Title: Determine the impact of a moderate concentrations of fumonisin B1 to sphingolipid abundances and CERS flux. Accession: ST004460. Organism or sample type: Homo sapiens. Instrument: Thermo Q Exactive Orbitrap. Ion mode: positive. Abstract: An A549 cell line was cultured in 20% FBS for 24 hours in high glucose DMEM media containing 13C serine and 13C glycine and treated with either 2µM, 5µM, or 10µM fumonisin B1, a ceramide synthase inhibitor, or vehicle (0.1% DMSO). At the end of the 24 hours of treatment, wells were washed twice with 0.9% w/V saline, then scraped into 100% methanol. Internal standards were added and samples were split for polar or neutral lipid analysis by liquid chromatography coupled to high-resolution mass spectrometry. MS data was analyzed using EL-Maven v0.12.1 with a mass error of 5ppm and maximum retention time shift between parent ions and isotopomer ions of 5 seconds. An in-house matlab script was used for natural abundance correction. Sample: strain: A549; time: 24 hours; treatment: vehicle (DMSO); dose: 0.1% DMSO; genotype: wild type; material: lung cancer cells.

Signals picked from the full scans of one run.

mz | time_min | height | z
706.485 | 5.03 | 1.8e5 | 1
578.360 | 5.03 | 1.5e5 | -
362.254 | 5.03 | 1.5e5 | -
263.056 | 5.04 | 5.4e5 | -
434.239 | 5.04 | 3.3e5 | 1
505.277 | 5.06 | 3.1e5 | -
662.459 | 5.06 | 2.4e5 | -
573.404 | 5.06 | 1.6e6 | 1
485.352 | 5.06 | 1.5e6 | 1
533.330 | 5.06 | 7.2e5 | 1
316.248 | 5.07 | 1.6e5 | -
402.285 | 5.07 | 1.5e5 | -
223.064 | 5.08 | 1.9e6 | -
325.237 | 5.08 | 3.2e5 | 1
549.304 | 5.08 | 2.9e5 | 1
386.254 | 5.08 | 2.1e5 | -
474.307 | 5.08 | 1.6e5 | -
318.228 | 5.09 | 1.5e5 | -
224.063 | 5.13 | 2.9e5 | -
239.107 | 5.14 | 2.2e5 | -
269.175 | 5.15 | 2.4e5 | -
225.061 | 5.15 | 1.9e5 | -
283.121 | 5.16 | 1.7e5 | -
456.317 | 5.17 | 5.3e5 | 1
330.264 | 5.17 | 4.3e5 | 1
478.330 | 5.17 | 3.5e5 | -
550.323 | 5.17 | 3.2e5 | -
500.343 | 5.17 | 2.1e5 | 2
327.008 | 5.17 | 2.0e5 | -
329.005 | 5.17 | 1.9e5 | -
335.219 | 5.18 | 2.7e5 | 1
313.237 | 5.19 | 9.6e5 | 1
404.264 | 5.19 | 3.0e5 | -
416.301 | 5.19 | 1.9e5 | 1
227.201 | 5.19 | 1.6e5 | -
402.249 | 5.19 | 5.7e5 | 1
322.259 | 5.19 | 3.9e5 | 1
434.806 | 5.19 | 3.5e5 | -
456.819 | 5.19 | 2.5e5 | -
305.232 | 5.19 | 1.7e5 | -
478.832 | 5.19 | 1.6e5 | 2
390.278 | 5.22 | 9.6e5 | 2
368.264 | 5.22 | 2.3e5 | 2
350.217 | 5.22 | 2.2e5 | -
327.214 | 5.22 | 1.9e5 | -
630.443 | 5.23 | 1.9e6 | 1
366.285 | 5.23 | 1.4e6 | 1
674.469 | 5.23 | 1.2e6 | 1
412.291 | 5.23 | 9.4e5 | 2
718.495 | 5.23 | 7.6e5 | 1
476.286 | 5.23 | 7.0e5 | 1
434.304 | 5.23 | 6.7e5 | 1
459.293 | 5.23 | 4.9e5 | -
371.241 | 5.23 | 4.5e5 | 1
406.244 | 5.23 | 3.8e5 | 1
503.319 | 5.23 | 3.8e5 | 1
591.372 | 5.23 | 2.2e5 | -
349.259 | 5.23 | 1.9e5 | -
359.164 | 5.24 | 5.6e5 | 1
415.267 | 5.25 | 5.2e5 | 1
327.253 | 5.25 | 3.4e5 | -
315.217 | 5.25 | 2.2e5 | 1
381.146 | 5.25 | 1.6e5 | 1
547.346 | 5.27 | 3.0e5 | -
335.164 | 5.28 | 1.7e5 | -
552.385 | 5.32 | 3.0e5 | 2
530.372 | 5.33 | 9.6e5 | 2
295.227 | 5.33 | 3.0e5 | 1
341.269 | 5.33 | 1.6e5 | 1
508.359 | 5.34 | 2.0e6 | 2
418.280 | 5.38 | 2.3e5 | -
433.806 | 5.41 | 2.0e5 | -
285.242 | 5.42 | 2.3e5 | -
315.196 | 5.45 | 1.9e6 | 1
332.243 | 5.45 | 2.0e5 | -
271.227 | 5.46 | 4.3e5 | -
277.180 | 5.46 | 3.9e5 | 1
337.177 | 5.46 | 2.8e5 | 1
411.793 | 5.46 | 2.3e5 | 2
293.208 | 5.46 | 1.9e5 | -
283.190 | 5.46 | 1.9e5 | -
221.117 | 5.47 | 2.2e5 | -
294.207 | 5.47 | 1.6e5 | -
389.780 | 5.47 | 1.6e5 | -
269.211 | 5.47 | 1.5e5 | -
734.527 | 5.47 | 1.4e6 | 1
398.293 | 5.47 | 1.1e6 | 2
492.281 | 5.47 | 7.1e5 | 1
376.280 | 5.47 | 3.6e5 | 2
418.244 | 5.47 | 3.4e5 | 1
313.180 | 5.47 | 1.6e5 | -
329.232 | 5.47 | 1.6e5 | -
383.279 | 5.50 | 2.7e5 | 1
400.306 | 5.50 | 2.3e5 | 1
359.164 | 5.51 | 7.9e5 | 1
691.504 | 5.51 | 4.8e5 | 1
341.154 | 5.51 | 2.8e5 | 1
381.146 | 5.51 | 2.7e5 | 1
646.474 | 5.54 | 1.8e6 | 1
690.501 | 5.54 | 1.6e6 | -
